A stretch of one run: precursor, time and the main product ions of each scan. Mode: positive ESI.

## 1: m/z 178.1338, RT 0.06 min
strong (>30%): 178.1347
medium (5-30%): 119.0492
weak (<5%): 58.0657 74.9609 81.8811 90.9214 131.9742 149.9845

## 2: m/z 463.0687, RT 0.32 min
strong (>30%): 198.9854
medium (5-30%): 180.9748 216.9963 228.9956 240.9959 245.0507 259.0080 265.0592 283.0053 301.0149 343.0276
weak (<5%): 185.0299 199.9866 210.9855 220.1191 222.9859 234.9828 302.0173 307.0686 328.7780

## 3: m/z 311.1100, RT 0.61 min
strong (>30%): 311.1103
medium (5-30%): 70.0655 84.0809 105.1213 116.0706 163.1230 181.2220 223.0428 223.9855
weak (<5%): 72.0812 189.8928

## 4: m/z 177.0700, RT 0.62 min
strong (>30%): 134.0600
medium (5-30%): 131.0856 160.0393 177.0672
weak (<5%): 79.0543 91.0541 106.0652 107.0495 121.0648 131.0497 135.0634 149.0604 158.0968 159.0803 160.0758

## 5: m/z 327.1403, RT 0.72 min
strong (>30%): 327.1414
medium (5-30%): 127.0392 133.0861 199.9752

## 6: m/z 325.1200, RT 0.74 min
strong (>30%): 102.0922 217.7888 300.1135

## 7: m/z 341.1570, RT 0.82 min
strong (>30%): 341.1576
medium (5-30%): 217.0749 233.1470 323.1487
weak (<5%): 53.9949

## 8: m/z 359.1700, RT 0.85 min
strong (>30%): 199.0639 217.0750
medium (5-30%): 235.0863 313.1870 323.1539 341.1635
weak (<5%): 66.0661 70.0651

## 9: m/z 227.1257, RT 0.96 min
strong (>30%): 227.1252
medium (5-30%): 70.0653 84.9597 153.0545
weak (<5%): 51.0564 75.8801 111.0799 152.0830 167.0695 199.0631 217.0741

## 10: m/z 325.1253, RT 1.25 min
strong (>30%): 325.1252
medium (5-30%): 101.0924 237.0571 308.0275

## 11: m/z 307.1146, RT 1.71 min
strong (>30%): 307.1159
medium (5-30%): 307.0820 307.1512 307.2004

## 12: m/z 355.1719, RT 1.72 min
strong (>30%): 355.1735
medium (5-30%): 51.0016 148.0511 250.0816

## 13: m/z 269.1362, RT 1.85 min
strong (>30%): 269.1350
medium (5-30%): 251.1262
weak (<5%): 54.0577 69.9399 125.0592 227.1177 233.1168

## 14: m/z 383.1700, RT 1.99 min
strong (>30%): 383.1646
weak (<5%): 70.0028 75.0330 138.0636 221.0724

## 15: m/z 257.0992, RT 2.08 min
strong (>30%): 257.0996
medium (5-30%): 140.0683 220.1690 238.1803 239.1259
weak (<5%): 61.9674 67.9157 70.0654 74.9382 97.0778 241.0299

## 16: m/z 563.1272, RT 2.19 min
strong (>30%): 98.9752 158.9965 177.0074 185.0117 189.0072 219.0175 237.0278 295.0479 313.0591 403.0909 517.1237
medium (5-30%): 116.9859 143.0013 161.0120 170.9964 185.9346 201.0061 203.0216 259.0479 283.0475 287.0431 395.0849 415.0403 427.0885 464.1810

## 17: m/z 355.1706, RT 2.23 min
strong (>30%): 355.1727
medium (5-30%): 250.0801
weak (<5%): 70.0654 113.8384 293.1690

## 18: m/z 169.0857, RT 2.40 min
strong (>30%): 95.0855 97.0648 123.0804 125.0598 169.0866
medium (5-30%): 67.0545 71.0492 79.0543 81.0700 95.0490 99.0437 105.0696 109.0647 111.0440 113.0597 128.9507 141.0546 141.0913 143.0702 146.0601 151.0391 151.0753 151.1232
weak (<5%): 55.0183 57.0341 65.0390 69.0339 85.0282 93.0696 111.0804 123.1164 124.0839 126.0311 133.0648 146.9617 151.1119

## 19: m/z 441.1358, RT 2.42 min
strong (>30%): 441.1353
medium (5-30%): 123.0444
weak (<5%): 83.9151 129.1027

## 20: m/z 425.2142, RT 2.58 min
strong (>30%): 425.2180
medium (5-30%): 407.2042
weak (<5%): 57.0099

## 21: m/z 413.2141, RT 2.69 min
strong (>30%): 413.2192
medium (5-30%): 95.0853
weak (<5%): 70.0653 114.9224 121.0756 123.0437 133.1015 159.1170 184.0734 184.9762 351.2160 409.4054

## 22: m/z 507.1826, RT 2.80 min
strong (>30%): 507.1836
medium (5-30%): 87.0441 296.8879
weak (<5%): 179.0546 314.1469

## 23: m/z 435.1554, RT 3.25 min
strong (>30%): 435.1501
medium (5-30%): 167.0698 305.0922
weak (<5%): 54.9064 70.0654 89.0603 95.0490 99.0436 121.0646 137.0593 145.1016 151.0751 154.9601 161.0955 176.9862 183.1009 228.9258 409.4682 417.2325

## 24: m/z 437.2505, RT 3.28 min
strong (>30%): 70.0656 78.8835 93.0703 98.0972 109.0647 111.0803 123.0803 125.0597 127.0749 165.0907 179.0702 180.0612 181.0485 194.0866 213.9123 235.0941 267.0508 291.1286 419.1993 419.2469

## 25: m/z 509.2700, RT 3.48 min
strong (>30%): 509.2720
medium (5-30%): 95.0491 99.0442 107.0858 109.0652 132.9876 137.0596 150.8242 163.9535 165.0899 204.0780 236.1503 251.1260 482.3642

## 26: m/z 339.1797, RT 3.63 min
strong (>30%): 339.1767
medium (5-30%): 69.0337 71.0497 81.0699 93.0698 95.0493 95.0856 97.0649 99.0441 107.0857 109.0650 111.0804 119.0856 121.1012 123.0810 124.0758 125.0961 127.0753 131.0856 133.1015 135.0802 137.0595 137.0963 141.0911 149.0959 151.0759 153.0914 159.0803 165.0911 167.1070 169.0862 209.1169 303.1589 307.0963 321.1701 321.2088

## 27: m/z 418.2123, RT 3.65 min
strong (>30%): 294.1360
medium (5-30%): 295.1399 418.2126
weak (<5%): 120.0808 235.1230 249.1396

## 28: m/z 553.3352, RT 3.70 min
strong (>30%): 553.3410
medium (5-30%): 109.0650 137.0593 151.0385 165.0902 167.0702 251.1261 267.1559 325.1063 334.8400 508.2843

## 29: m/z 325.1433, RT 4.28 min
strong (>30%): 107.0491 133.0647 153.0545 177.0545 178.0623 191.0700 306.2056 325.1412
medium (5-30%): 81.0700 91.0543 93.0699 95.0491 95.0853 97.0647 99.0440 103.0543 105.0700 109.0646 117.0697 119.0854 121.0647 121.1010 123.0803 125.0959 131.0490 137.0596 146.0359 147.0443 147.0802 155.1065 159.0809 179.0694 185.0964 245.0809 289.1801 307.2104

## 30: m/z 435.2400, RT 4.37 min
strong (>30%): 144.0443
medium (5-30%): 125.0961 319.1513 417.2685
weak (<5%): 81.0700 84.0812 95.0491 95.0855 99.0439 107.0855 109.0646 123.0805 127.1118 135.0798 145.0478 149.0961 150.0915 163.1116 166.0865 275.1749 293.1350 309.1245 377.1923

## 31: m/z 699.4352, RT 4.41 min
strong (>30%): 369.1948 387.2054
medium (5-30%): 229.0749 269.1055 287.1157 333.1729 351.1842 370.1992 388.2071

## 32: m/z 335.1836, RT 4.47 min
strong (>30%): 335.1832
medium (5-30%): 81.0701 85.0648 93.0698 95.0492 95.0854 97.0647 99.0442 107.0856 109.0647 109.1012 111.0806 119.0858 121.0647 121.1008 123.0803 125.0598 125.0962 131.0854 133.1008 135.0804 143.0859 147.1164 149.0959 151.1117 157.1007 159.1166 161.0961 163.1115 165.0910 189.1274 195.0990 210.1131 299.1640 317.1743 317.2112

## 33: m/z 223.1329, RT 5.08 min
strong (>30%): 81.0699 93.0698 95.0490 95.0855 99.0443 107.0855 109.0649 121.1010 123.0804 135.0806 163.1118 205.1223 223.1312
medium (5-30%): 55.0548 67.0545 69.0338 69.0702 79.0543 83.0492 85.0650 97.0647 105.0698 109.1012 119.0855 121.0647 125.0960 131.0856 135.1171 137.0959 139.0753 145.1016 149.0959 159.1171 163.1485 165.0915 205.1589

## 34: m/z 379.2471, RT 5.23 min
strong (>30%): 93.0699 95.0853 99.0439 107.0855 125.0960 153.0913 209.1170 361.2375 379.2525
medium (5-30%): 69.0701 71.0494 81.0699 85.0649 97.0647 99.0804 105.0698 109.0646 109.1011 111.0803 121.0648 121.1012 123.0803 125.0595 127.1118 133.1009 135.0802 137.0959 145.1010 149.0958 151.1117 163.1114 167.1061 183.1377 191.1061 221.1169 259.1690

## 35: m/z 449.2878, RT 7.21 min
strong (>30%): 449.2849
medium (5-30%): 58.0735 66.0872 71.0858 79.0544 81.0700 93.0700 95.0491 95.0857 97.0651 99.0806 107.0854 109.1008 113.0080 115.8815 121.1003 159.1171 167.0699 177.0921 192.8308

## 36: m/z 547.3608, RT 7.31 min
strong (>30%): 547.3606
medium (5-30%): 69.0700 75.9486 81.0702 95.0857 107.0856 125.0962 154.9232 205.8557 252.8284 309.2783 406.8701

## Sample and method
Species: Homo sapiens
Instrument: Q Exactive
Preparation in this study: Stool extracted with ethanol-water (9:1); reverse-phase C18 LC-MS/MS on a Q Exactive, positive electrospray mode, 5 uL injection.
Study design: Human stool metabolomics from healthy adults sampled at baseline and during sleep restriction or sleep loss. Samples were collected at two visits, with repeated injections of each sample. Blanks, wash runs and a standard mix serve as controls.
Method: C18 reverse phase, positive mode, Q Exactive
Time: visit 1
Extract: ethanol-water (9:1)
Material: stool
Treatment: sleep restriction/sleep loss
Study: ONR Primary - Stool
Tags: metabolomics, GNPS, Humans, Sleep
